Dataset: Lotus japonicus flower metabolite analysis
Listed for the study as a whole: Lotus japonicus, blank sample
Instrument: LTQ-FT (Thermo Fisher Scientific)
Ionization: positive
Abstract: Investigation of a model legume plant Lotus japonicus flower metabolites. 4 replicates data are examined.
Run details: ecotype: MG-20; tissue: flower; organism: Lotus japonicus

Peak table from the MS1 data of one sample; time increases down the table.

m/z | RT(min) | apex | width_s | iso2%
266.017 | 5.07 | 6.2e4 | 9 | -
267.013 | 5.07 | 5.9e4 | 11 | -
333.159 | 5.20 | 5.5e4 | 10 | -
213.018 | 5.22 | 7.1e4 | 5 | -
257.977 | 5.22 | 5.7e4 | 6 | -
296.971 | 5.23 | 4.2e4 | 14 | -
242.000 | 5.23 | 4.1e4 | 6 | -
252.217 | 5.29 | 4.2e4 | 11 | -
267.011 | 5.32 | 1.4e5 | 3 | -
395.312 | 5.32 | 2.5e4 | 5 | -
266.233 | 5.34 | 7.4e4 | 8 | -
249.206 | 5.35 | 7.6e4 | 10 | -
419.026 | 5.35 | 2.5e4 | 4 | -
403.049 | 5.35 | 2.2e4 | 4 | -
271.188 | 5.37 | 1.7e4 | 6 | -
245.115 | 5.40 | 5.3e4 | 4 | -
373.030 | 5.40 | 2.4e4 | 4 | -
410.986 | 5.42 | 3.6e4 | 6 | -
336.949 | 5.42 | 3.2e4 | 7 | -
288.165 | 5.43 | 1.2e5 | 16 | -
298.994 | 5.44 | 3.7e4 | 5 | -
542.732 | 5.46 | 5.2e4 | 5 | -
304.151 | 5.46 | 5.3e4 | 7 | -
289.160 | 5.46 | 3.2e4 | 7 | -
420.910 | 5.46 | 2.6e4 | 6 | -
504.872 | 5.46 | 1.6e4 | 5 | -
290.847 | 5.48 | 7.9e4 | 5 | -
501.980 | 5.48 | 4.3e4 | 6 | -
585.942 | 5.48 | 3.7e4 | 5 | -
376.807 | 5.48 | 2.2e4 | 5 | -
494.947 | 5.48 | 1.6e4 | 4 | -
245.115 | 5.49 | 6.7e4 | 9 | -
342.106 | 5.49 | 5.8e4 | 7 | -
418.018 | 5.49 | 5.6e4 | 6 | -
380.062 | 5.49 | 4.8e4 | 6 | -
458.770 | 5.49 | 4.2e4 | 6 | -
669.903 | 5.49 | 3.6e4 | 4 | -
460.768 | 5.49 | 1.8e4 | 7 | -
206.886 | 5.51 | 3.8e4 | 5 | -
285.991 | 5.51 | 2.0e4 | 5 | -
289.160 | 5.52 | 3.9e4 | 15 | -
342.819 | 5.54 | 8.8e4 | 4 | -
594.704 | 5.54 | 3.5e4 | 8 | -
202.030 | 5.54 | 2.7e4 | 5 | -
510.742 | 5.54 | 2.4e4 | 6 | -
596.702 | 5.54 | 1.8e4 | 7 | -
700.647 | 5.55 | 2.3e4 | 3 | -
646.676 | 5.55 | 3.8e4 | 6 | -
686.630 | 5.55 | 2.1e4 | 5 | -
201.089 | 5.55 | 1.4e4 | 5 | -
466.734 | 5.55 | 1.4e4 | 6 | -
246.119 | 5.57 | 1.4e4 | 5 | -
394.790 | 5.57 | 5.8e4 | 6 | -
258.857 | 5.57 | 4.5e4 | 6 | -
516.709 | 5.57 | 4.1e4 | 6 | -
684.631 | 5.57 | 3.4e4 | 5 | -
736.603 | 5.57 | 3.4e4 | 5 | -
768.594 | 5.57 | 3.0e4 | 6 | -
568.680 | 5.57 | 2.2e4 | 4 | -
434.745 | 5.57 | 1.9e4 | 4 | -
429.241 | 5.57 | 1.8e4 | 22 | -
648.673 | 5.57 | 1.7e4 | 4 | -
822.563 | 5.57 | 1.6e4 | 4 | -
342.819 | 5.58 | 1.0e5 | 5 | -
432.747 | 5.58 | 5.8e4 | 6 | -
380.775 | 5.58 | 4.2e4 | 7 | -
310.829 | 5.58 | 3.7e4 | 4 | -
344.817 | 5.58 | 2.8e4 | 6 | -
562.714 | 5.58 | 2.7e4 | 5 | -
820.565 | 5.58 | 2.3e4 | 4 | -
464.736 | 5.60 | 5.0e4 | 7 | -
426.780 | 5.60 | 3.0e4 | 8 | -
678.665 | 5.60 | 1.6e4 | 4 | -
260.856 | 5.60 | 1.4e4 | 6 | -
206.886 | 5.61 | 4.9e4 | 4 | -
202.031 | 5.63 | 1.4e5 | 3 | -
292.845 | 5.63 | 6.6e4 | 3 | -
376.807 | 5.63 | 2.4e4 | 6 | -
290.847 | 5.65 | 9.7e4 | 6 | -
532.703 | 5.65 | 3.8e4 | 6 | -
282.815 | 5.65 | 2.4e4 | 6 | -
478.942 | 5.66 | 2.3e4 | 3 | -
280.819 | 5.66 | 7.8e4 | 5 | -
364.780 | 5.66 | 7.2e4 | 6 | -
245.115 | 5.66 | 5.5e4 | 8 | -
438.713 | 5.66 | 3.8e4 | 6 | -
354.751 | 5.66 | 3.1e4 | 4 | -
522.675 | 5.66 | 2.8e4 | 5 | -
608.634 | 5.66 | 2.7e4 | 5 | -
366.778 | 5.66 | 2.5e4 | 4 | -
606.637 | 5.66 | 2.3e4 | 4 | -
356.749 | 5.66 | 2.2e4 | 4 | -
270.790 | 5.66 | 1.7e4 | 4 | -
448.742 | 5.68 | 5.8e4 | 6 | -
450.740 | 5.68 | 4.0e4 | 4 | -
616.665 | 5.68 | 2.7e4 | 5 | -
618.663 | 5.68 | 2.1e4 | 6 | -
524.671 | 5.69 | 4.3e4 | 4 | -
374.809 | 5.69 | 7.3e4 | 8 | -
292.846 | 5.69 | 4.6e4 | 6 | -
458.771 | 5.69 | 4.0e4 | 8 | -
542.732 | 5.69 | 3.0e4 | 6 | -
282.817 | 5.69 | 1.5e4 | 5 | -
292.934 | 5.72 | 1.3e5 | 3 | -
208.973 | 5.74 | 1.2e5 | 5 | -
550.991 | 5.74 | 7.3e4 | 4 | -
719.003 | 5.75 | 1.2e5 | 4 | -
380.981 | 5.75 | 9.2e4 | 4 | -
513.035 | 5.75 | 4.1e4 | 3 | -
310.259 | 5.78 | 1.4e4 | 6 | -
354.083 | 5.81 | 9.0e4 | 6 | -
222.029 | 5.81 | 3.5e4 | 6 | -
338.254 | 5.83 | 6.5e4 | 3 | -
367.140 | 5.83 | 5.8e4 | 5 | -
316.127 | 5.83 | 3.8e4 | 6 | -
381.260 | 5.84 | 7.1e4 | 13 | -
317.086 | 5.84 | 2.0e4 | 5 | -
330.143 | 5.86 | 4.2e4 | 5 | -
258.110 | 5.86 | 3.7e4 | 3 | -
339.213 | 5.86 | 2.1e4 | 11 | -
279.130 | 5.87 | 1.4e5 | 6 | -
338.254 | 5.87 | 1.2e5 | 6 | -
395.276 | 5.87 | 3.3e4 | 7 | -
296.207 | 5.87 | 2.4e4 | 6 | -
368.265 | 5.92 | 7.6e4 | 7 | -
399.145 | 5.92 | 7.4e4 | 10 | -
326.217 | 5.94 | 1.6e4 | 5 | -
583.177 | 5.95 | 1.4e4 | 7 | -
277.138 | 5.96 | 7.1e4 | 3 | -
379.110 | 5.96 | 2.3e4 | 4 | -
280.114 | 5.97 | 6.5e4 | 3 | -
326.218 | 5.98 | 2.2e4 | 2 | -
637.230 | 6.00 | 2.9e4 | 9 | -
280.114 | 6.01 | 1.0e5 | 6 | -
543.134 | 6.03 | 1.8e4 | 8 | -
396.259 | 6.03 | 7.8e4 | 8 | -
354.212 | 6.03 | 2.8e4 | 8 | -
249.108 | 6.05 | 1.8e4 | 6 | -
295.114 | 6.06 | 5.1e4 | 5 | -
489.193 | 6.08 | 6.8e4 | 13 | -
298.150 | 6.08 | 1.4e4 | 7 | -
352.269 | 6.09 | 7.4e4 | 11 | -
504.192 | 6.09 | 7.4e4 | 12 | -
314.145 | 6.09 | 1.5e4 | 11 | -
395.094 | 6.11 | 5.7e4 | 3 | -
328.124 | 6.11 | 3.9e4 | 17 | -
313.124 | 6.11 | 2.4e4 | 6 | -
284.134 | 6.11 | 2.3e4 | 10 | -
439.142 | 6.11 | 1.7e4 | 6 | -
389.165 | 6.11 | 1.6e4 | 7 | -
455.116 | 6.12 | 9.4e4 | 8 | -
395.272 | 6.14 | 4.3e4 | 3 | -
417.160 | 6.14 | 2.0e4 | 5 | -
536.219 | 6.14 | 1.8e4 | 7 | -
212.113 | 6.14 | 1.5e4 | 12 | -
456.120 | 6.15 | 2.9e4 | 6 | -
434.187 | 6.15 | 8.3e4 | 9 | -
262.129 | 6.15 | 7.9e4 | 8 | -
342.140 | 6.15 | 4.4e4 | 13 | -
326.116 | 6.15 | 3.7e4 | 8 | -
325.109 | 6.15 | 1.8e4 | 6 | -
310.223 | 6.15 | 1.7e4 | 7 | -
300.129 | 6.17 | 4.8e4 | 11 | -
219.027 | 6.17 | 3.7e4 | 6 | -
258.110 | 6.18 | 1.4e5 | 3 | -
652.230 | 6.18 | 2.9e4 | 7 | -
476.161 | 6.18 | 2.1e4 | 11 | -
270.118 | 6.18 | 2.0e4 | 8 | -
475.177 | 6.20 | 7.9e4 | 18 | -
522.203 | 6.20 | 4.0e4 | 11 | -
327.140 | 6.20 | 1.4e4 | 8 | -
462.182 | 6.21 | 7.7e4 | 10 | -
249.108 | 6.23 | 2.6e4 | 7 | -
432.171 | 6.23 | 2.1e4 | 10 | -
702.267 | 6.24 | 1.3e5 | 7 | -
1044.383 | 6.24 | 2.3e4 | 6 | -
685.240 | 6.24 | 2.0e4 | 5 | -
716.282 | 6.24 | 1.5e4 | 5 | -
723.196 | 6.26 | 5.9e4 | 7 | -
832.294 | 6.26 | 4.3e4 | 7 | -
395.275 | 6.26 | 3.8e4 | 11 | -
365.106 | 6.26 | 2.9e4 | 9 | -
360.145 | 6.26 | 1.7e4 | 9 | -
707.222 | 6.28 | 2.7e4 | 7 | -
266.233 | 6.29 | 7.4e4 | 12 | -
249.206 | 6.29 | 4.9e4 | 17 | -
219.027 | 6.29 | 2.4e4 | 6 | -
295.267 | 6.29 | 2.4e4 | 12 | -
476.198 | 6.29 | 2.4e4 | 8 | -
395.095 | 6.29 | 2.1e4 | 9 | -
391.284 | 6.29 | 1.7e4 | 12 | -
394.280 | 6.29 | 1.5e4 | 6 | -
286.113 | 6.31 | 5.4e4 | 6 | -
738.231 | 6.31 | 2.2e4 | 8 | -
629.133 | 6.31 | 1.5e4 | 5 | -
374.165 | 6.32 | 7.3e4 | 8 | -
416.140 | 6.32 | 5.5e4 | 8 | -
608.204 | 6.32 | 3.7e4 | 12 | -
291.155 | 6.32 | 2.5e4 | 7 | -
369.150 | 6.32 | 2.2e4 | 6 | -
249.206 | 6.34 | 4.8e4 | 3 | -
252.216 | 6.35 | 8.1e4 | 3 | -
1189.437 | 6.37 | 3.5e4 | 9 | -
372.150 | 6.37 | 1.8e4 | 5 | -
286.113 | 6.38 | 8.6e4 | 5 | -
219.027 | 6.38 | 2.1e4 | 5 | -
476.161 | 6.38 | 1.4e4 | 6 | -
224.186 | 6.38 | 1.4e4 | 6 | -
284.133 | 6.40 | 3.4e4 | 3 | -
294.264 | 6.40 | 1.5e5 | 13 | -
402.161 | 6.40 | 3.3e4 | 5 | -
386.130 | 6.40 | 2.7e4 | 6 | -
1392.518 | 6.40 | 2.3e4 | 5 | -
267.236 | 6.40 | 1.4e4 | 4 | -
307.042 | 6.41 | 6.1e4 | 7 | -
446.187 | 6.43 | 3.6e4 | 9 | -
384.150 | 6.43 | 3.5e4 | 4 | -
723.196 | 6.44 | 8.2e4 | 5 | -
488.198 | 6.44 | 3.7e4 | 5 | -
476.198 | 6.44 | 1.5e4 | 6 | -
272.134 | 6.46 | 1.2e5 | 5 | -
1065.315 | 6.46 | 4.2e4 | 5 | -
370.157 | 6.47 | 1.1e5 | 4 | -
915.368 | 6.47 | 1.4e5 | 5 | -
322.223 | 6.47 | 8.4e4 | 11 | -
620.240 | 6.47 | 4.3e4 | 9 | -
310.186 | 6.47 | 3.0e4 | 6 | -
1313.481 | 6.49 | 3.7e4 | 5 | -
506.348 | 6.49 | 3.0e4 | 11 | -
313.249 | 6.49 | 2.2e4 | 13 | -
322.148 | 6.50 | 1.2e5 | 4 | -
1484.541 | 6.50 | 9.9e4 | 7 | 28
1485.043 | 6.50 | 6.6e4 | 5 | -
310.150 | 6.52 | 6.9e4 | 6 | -
342.138 | 6.55 | 7.2e4 | 5 | -
522.203 | 6.58 | 6.9e4 | 4 | -
389.185 | 6.58 | 1.6e4 | 14 | -
649.219 | 6.58 | 1.5e4 | 4 | -
325.113 | 6.60 | 8.3e4 | 9 | -
360.145 | 6.60 | 3.5e4 | 5 | -
864.321 | 6.60 | 2.5e4 | 9 | -
1435.523 | 6.60 | 2.2e4 | 7 | -
684.257 | 6.60 | 2.1e4 | 6 | -
1026.376 | 6.60 | 2.0e4 | 5 | -
295.114 | 6.61 | 2.2e4 | 7 | -
1206.439 | 6.61 | 1.8e4 | 7 | -
1045.389 | 6.63 | 1.1e5 | 15 | -
388.182 | 6.63 | 1.1e5 | 18 | -
337.161 | 6.63 | 3.4e4 | 7 | -
503.209 | 6.63 | 2.1e4 | 8 | -
343.124 | 6.63 | 1.8e4 | 7 | -
490.177 | 6.64 | 6.9e4 | 27 | -
1387.006 | 6.64 | 2.4e4 | 12 | -
730.299 | 6.64 | 2.2e4 | 9 | -
1072.417 | 6.64 | 1.6e4 | 9 | -
685.241 | 6.66 | 2.5e4 | 17 | -
1391.460 | 6.66 | 1.9e4 | 13 | -
253.118 | 6.66 | 1.4e4 | 6 | -
231.134 | 6.67 | 7.0e4 | 5 | -
490.213 | 6.67 | 1.9e4 | 12 | -
832.295 | 6.67 | 1.8e4 | 13 | -
1407.433 | 6.69 | 2.2e4 | 5 | -
802.311 | 6.69 | 1.6e4 | 4 | -
266.233 | 6.70 | 9.6e4 | 10 | -
846.311 | 6.70 | 6.3e4 | 9 | -
1188.428 | 6.70 | 4.6e4 | 6 | -
547.235 | 6.70 | 3.8e4 | 8 | -
1046.391 | 6.70 | 3.5e4 | 8 | -
275.160 | 6.70 | 2.0e4 | 10 | -
207.161 | 6.72 | 1.3e5 | 4 | -
267.236 | 6.72 | 9.0e4 | 3 | -
704.273 | 6.72 | 2.1e4 | 14 | -
205.118 | 6.72 | 1.7e4 | 6 | -
1065.315 | 6.73 | 3.2e4 | 12 | -
708.257 | 6.73 | 2.9e4 | 6 | -
287.161 | 6.75 | 4.6e4 | 4 | -
703.271 | 6.75 | 8.8e4 | 16 | -
707.223 | 6.75 | 6.1e4 | 13 | -
723.197 | 6.75 | 5.9e4 | 14 | -
593.193 | 6.75 | 3.2e4 | 7 | -
382.083 | 6.75 | 2.2e4 | 16 | -
702.249 | 6.75 | 2.2e4 | 16 | -
476.198 | 6.75 | 1.4e4 | 7 | -
610.220 | 6.76 | 7.3e4 | 7 | -
365.106 | 6.76 | 5.2e4 | 23 | -
1049.341 | 6.76 | 3.2e4 | 9 | -
952.338 | 6.76 | 2.9e4 | 6 | -
448.166 | 6.76 | 1.4e4 | 7 | -
475.177 | 6.78 | 6.1e4 | 10 | -
295.267 | 6.78 | 3.6e4 | 12 | -
224.186 | 6.78 | 1.8e4 | 10 | -
272.113 | 6.80 | 2.1e4 | 6 | -
502.213 | 6.81 | 5.1e4 | 7 | -
864.320 | 6.81 | 3.5e4 | 8 | -
571.235 | 6.81 | 2.7e4 | 6 | -
1206.436 | 6.81 | 1.7e4 | 6 | -
522.203 | 6.83 | 7.7e4 | 7 | -
1027.384 | 6.83 | 5.2e4 | 9 | -
330.138 | 6.84 | 6.2e4 | 3 | -
249.206 | 6.84 | 6.0e4 | 18 | -
677.181 | 6.84 | 4.8e4 | 7 | -
543.133 | 6.84 | 2.4e4 | 6 | -
527.158 | 6.84 | 1.5e4 | 6 | -
1065.340 | 6.84 | 1.4e4 | 5 | -
335.064 | 6.86 | 7.7e4 | 6 | -
240.181 | 6.87 | 7.9e4 | 4 | -
322.222 | 6.87 | 3.4e4 | 3 | -
266.233 | 6.87 | 1.1e5 | 13 | -
319.186 | 6.89 | 3.9e4 | 6 | -
295.267 | 6.89 | 3.5e4 | 4 | -
322.295 | 6.89 | 1.5e4 | 6 | -
224.186 | 6.93 | 2.2e4 | 10 | -
242.087 | 6.95 | 2.2e4 | 4 | -
448.240 | 6.95 | 1.4e4 | 10 | -
228.108 | 6.96 | 4.3e4 | 5 | -
684.256 | 6.96 | 3.7e4 | 9 | -
249.037 | 6.99 | 2.6e4 | 4 | -
475.073 | 7.01 | 2.7e4 | 3 | -
608.203 | 7.01 | 7.7e4 | 7 | -
459.102 | 7.01 | 2.3e4 | 7 | -
233.063 | 7.01 | 1.7e4 | 6 | -
228.108 | 7.03 | 4.0e4 | 4 | -
742.262 | 7.03 | 1.4e4 | 4 | -
352.269 | 7.04 | 2.7e4 | 6 | -
347.217 | 7.04 | 2.1e4 | 4 | -
295.267 | 7.06 | 3.4e4 | 13 | -
800.267 | 7.07 | 3.0e4 | 8 | -
391.284 | 7.07 | 1.7e4 | 18 | -
1094.362 | 7.10 | 2.5e4 | 4 | -
249.206 | 7.12 | 6.9e4 | 4 | -
445.193 | 7.12 | 5.4e4 | 5 | -
224.186 | 7.12 | 2.2e4 | 5 | -
330.139 | 7.13 | 1.0e5 | 5 | -
622.219 | 7.13 | 6.4e4 | 4 | -
255.098 | 7.15 | 1.2e5 | 4 | -
492.192 | 7.15 | 3.2e4 | 3 | -
441.110 | 7.16 | 7.5e4 | 4 | -
664.116 | 7.18 | 1.2e5 | 5 | -
201.123 | 7.18 | 6.5e4 | 4 | -
340.124 | 7.19 | 9.4e4 | 6 | -
294.264 | 7.22 | 8.9e4 | 11 | -
440.176 | 7.22 | 8.3e4 | 6 | -
266.233 | 7.24 | 6.4e4 | 8 | -
342.140 | 7.24 | 3.7e4 | 4 | -
310.150 | 7.27 | 4.8e4 | 8 | -
401.233 | 7.27 | 2.3e4 | 5 | -
219.134 | 7.28 | 1.7e4 | 4 | -
460.203 | 7.31 | 4.2e4 | 8 | -
324.238 | 7.33 | 6.6e4 | 9 | -
312.165 | 7.33 | 2.5e4 | 5 | -
882.309 | 7.34 | 2.6e4 | 5 | -
266.233 | 7.37 | 7.8e4 | 5 | -
651.115 | 7.37 | 2.8e4 | 7 | -
366.280 | 7.37 | 1.4e4 | 6 | -
354.176 | 7.39 | 4.4e4 | 14 | -
635.143 | 7.42 | 2.1e4 | 5 | -
613.145 | 7.45 | 1.4e5 | 4 | -
307.083 | 7.46 | 2.7e4 | 11 | -
231.134 | 7.49 | 2.1e4 | 16 | -
360.150 | 7.49 | 1.6e4 | 4 | -
332.133 | 7.51 | 6.4e4 | 3 | -
228.134 | 7.55 | 1.9e4 | 5 | -
266.233 | 7.58 | 9.3e4 | 13 | -
275.054 | 7.60 | 5.6e4 | 2 | -
282.155 | 7.60 | 1.8e4 | 7 | -
294.260 | 7.60 | 1.5e4 | 9 | -
381.134 | 7.63 | 6.7e4 | 5 | -
307.082 | 7.66 | 1.2e5 | 3 | -
267.236 | 7.66 | 1.7e4 | 79 | -
284.207 | 7.67 | 3.6e4 | 2 | -
266.233 | 7.69 | 9.6e4 | 11 | -
254.122 | 7.72 | 1.3e5 | 3 | -
207.157 | 7.72 | 1.1e5 | 3 | -
287.161 | 7.74 | 4.6e4 | 3 | -
240.178 | 7.77 | 5.2e4 | 3 | -
249.206 | 7.77 | 3.8e4 | 5 | -
207.159 | 7.78 | 8.3e4 | 3 | -
224.186 | 7.78 | 1.5e4 | 6 | -
231.132 | 7.80 | 1.0e5 | 4 | -
254.125 | 7.80 | 8.0e4 | 3 | -
360.150 | 7.80 | 3.4e4 | 5 | -
201.123 | 7.80 | 4.2e4 | 5 | -
294.260 | 7.83 | 1.6e4 | 10 | -
322.295 | 7.83 | 1.6e4 | 33 | -
252.217 | 7.85 | 4.3e4 | 5 | -
224.186 | 7.85 | 1.7e4 | 4 | -
240.178 | 7.86 | 7.6e4 | 3 | -
249.206 | 7.89 | 4.4e4 | 4 | -
201.123 | 7.92 | 3.2e4 | 5 | -
224.186 | 7.94 | 1.7e4 | 5 | -
252.217 | 7.96 | 3.9e4 | 7 | -
249.206 | 8.02 | 4.3e4 | 7 | -
201.123 | 8.02 | 3.4e4 | 6 | -
207.161 | 8.06 | 1.4e5 | 3 | -
428.176 | 8.06 | 2.2e4 | 54 | -
340.124 | 8.06 | 1.4e4 | 14 | -
250.209 | 8.11 | 5.1e4 | 4 | -
253.219 | 8.14 | 3.1e4 | 4 | -
266.233 | 8.14 | 9.0e4 | 10 | -
249.206 | 8.16 | 5.1e4 | 7 | -
